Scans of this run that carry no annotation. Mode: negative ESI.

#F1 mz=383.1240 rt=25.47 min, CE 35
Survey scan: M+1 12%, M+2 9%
Product m/z       I (%)
-----------------------
   365.2570          27
   339.1946           4
   321.2550           4
   275.1920           3
   263.0879         100
   251.1575           8
   245.1342           8
   203.0513           8

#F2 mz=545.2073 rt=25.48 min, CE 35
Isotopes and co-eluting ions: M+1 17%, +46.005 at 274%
Product m/z       I (%)
-----------------------
   527.2876          75
   525.2162          14
   511.2105          48
   509.4266          17
   501.2808          28
   493.3456          27
   492.4129          19
   491.1989          48
   477.2410          19
   465.0458          17
   461.2273         100
   455.1132          16
   415.1433          56
   383.2490          21
   368.1398          14
   311.1839          42
   307.3055          16
   291.0475          25

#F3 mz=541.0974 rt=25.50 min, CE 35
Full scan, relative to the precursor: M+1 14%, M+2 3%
Product m/z       I (%)
-----------------------
   523.0995         100
   507.2753          53
   495.3387          10
   489.2059          15
   475.2518          91
   465.1109          10
   463.2704           8
   457.2738          40
   445.2962           6
   439.1441          20
   411.2220          26
   399.3110           7
   387.2205          13
   377.1240          36
   345.2051          28
   327.2224          15
   257.0794          18
   199.0992          10

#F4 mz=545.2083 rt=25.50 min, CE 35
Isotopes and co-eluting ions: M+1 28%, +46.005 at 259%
Product m/z       I (%)
-----------------------
   527.2439         100
   511.2421          84
   509.2525          77
   507.2180          40
   501.3098          14
   499.1457          35
   493.2517          75
   491.2712          41
   467.2169          21
   461.2714          95
   447.0820          16
   417.2018          14
   415.0751          24
   383.3297          19
   381.1733          17
   379.1879          31
   310.9865          17
   309.3228          27

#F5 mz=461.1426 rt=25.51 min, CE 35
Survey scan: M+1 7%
Product m/z       I (%)
-----------------------
   443.2778          32
   417.2047          17
   415.1319          43
   401.2431          33
   397.1780          33
   381.0821           7
   355.1972          29
   339.1762          16
   337.0820          72
   299.0926           7
   288.9824           7
   275.0751          15
   235.1483          14
   230.9969           7
   215.0104          10
   192.9934         100
   175.0084          31
   172.9462          16

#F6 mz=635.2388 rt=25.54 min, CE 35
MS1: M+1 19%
Product m/z       I (%)
-----------------------
   617.4592           6
   591.4312          22
   571.1705           6
   555.2601           8
   550.1511           6
   518.3327           4
   505.3086           4
   503.8013           3
   501.4500           6
   473.3063           7
   399.1433           7
   397.0361           3
   367.2805           4
   295.1978         100
   258.9250           4

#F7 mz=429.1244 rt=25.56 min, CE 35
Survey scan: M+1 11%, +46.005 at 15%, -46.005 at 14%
Product m/z       I (%)
-----------------------
   385.1206           4
   383.1994         100
   309.2136           3

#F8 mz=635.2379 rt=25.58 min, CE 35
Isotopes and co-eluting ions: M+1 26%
Product m/z       I (%)
-----------------------
   599.6319          13
   591.1701          23
   575.3800           5
   501.2498           8
   469.2331           5
   413.2742           5
   397.3828           4
   341.1966          10
   339.1579           7
   306.9976           7
   296.3175           4
   295.2884         100
   223.0347           5

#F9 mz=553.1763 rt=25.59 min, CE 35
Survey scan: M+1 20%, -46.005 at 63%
Product m/z       I (%)
-----------------------
   535.1129         100
   523.3304          18
   506.8172          24
   501.2980          29
   493.2563          65
   465.0887          20
   439.1774          26
   405.2806          19
   397.3544          85
   391.0460          28
   369.3479          23
   363.3619          16
   359.1534          17
   341.2222          19
   338.9091          24
   282.1876          25
   275.1897          14
   261.0832          14

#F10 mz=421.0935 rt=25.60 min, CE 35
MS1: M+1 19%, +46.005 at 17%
Product m/z       I (%)
-----------------------
   375.0013           6
   333.0936         100
   259.0491           7
   171.0194           3

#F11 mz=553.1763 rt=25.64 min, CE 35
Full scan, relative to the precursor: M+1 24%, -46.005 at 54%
Product m/z       I (%)
-----------------------
   535.2266         100
   517.1650          68
   515.0807          30
   509.1801          56
   466.1299          32
   465.2490          80
   457.0117          55
   435.2996          25
   433.2045          50
   419.2924          72
   397.1077          93
   373.1432          48
   333.9438          25
   330.0902          16
   317.1259          79
   231.1331          16
   187.0482          21
   172.8016          14

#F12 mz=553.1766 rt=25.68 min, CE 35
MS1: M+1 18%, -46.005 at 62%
Product m/z       I (%)
-----------------------
   535.0699         100
   519.2518          20
   493.0574          11
   491.1794          34
   488.4163          32
   485.2188           9
   465.0967          42
   463.3802           9
   461.1381          18
   453.1625           8
   449.4779           9
   433.3008          14
   419.3043          30
   397.3868           9
   392.2113          11
   361.1344          22
   354.9174           8
   251.3046           8

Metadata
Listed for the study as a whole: Petroselinum crispum, blank sample
Mass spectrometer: LTQ-FT (Thermo Fisher Scientific)
This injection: cultivar: Paramount; tissue: shoot; treatment: cultivation shelf grown, 15N labeled; organism: Petroselinum crispum
Data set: LC-MS analysis of parsley
Repository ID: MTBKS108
